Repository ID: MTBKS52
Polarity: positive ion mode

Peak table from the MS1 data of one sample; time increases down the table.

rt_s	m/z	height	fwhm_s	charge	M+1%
987	541.561	1.1e1	6	-	-
987	782.592	1.1e1	5	-	-
988	102.129	2.9e1	12	-	-
988	639.670	1.8e1	4	-	-
988	533.481	1.5e1	5	-	-
988	124.092	1.4e1	5	-	-
988	538.535	4.8e1	22	-	-
988	549.517	2.4e1	6	-	-
988	509.474	2.0e1	5	-	-
988	186.982	1.4e1	3	-	-
988	764.531	1.4e1	6	-	-
988	504.467	1.3e1	4	-	-
989	576.551	4.8e1	5	-	-
989	638.658	3.7e1	4	-	-
989	603.555	3.4e1	5	-	-
989	688.679	3.4e1	6	-	-
989	663.658	2.9e1	4	-	-
989	577.390	1.9e1	8	-	-
989	678.603	1.4e1	3	-	-
989	653.572	1.1e1	4	-	-
989	470.467	1.0e1	6	-	-
989	335.281	1.0e1	7	-	-
989	552.551	4.6e1	4	-	-
989	690.681	4.5e1	12	-	-
989	581.594	4.2e1	5	-	-
989	489.345	1.7e1	5	-	-
989	494.483	1.6e1	5	-	-
990	406.338	4.4e1	7	-	-
990	638.647	4.4e1	6	-	-
990	650.653	4.2e1	4	-	-
990	548.525	3.3e1	8	-	-
990	575.527	2.8e1	3	-	-
990	558.511	2.3e1	7	-	-
990	182.966	1.7e1	6	-	-
990	129.988	1.2e1	4	-	-
990	625.210	4.8e1	8	-	-
990	619.597	4.0e1	6	-	-
990	676.668	3.6e1	4	-	-
990	635.621	3.3e1	5	-	-
990	512.520	3.1e1	5	-	-
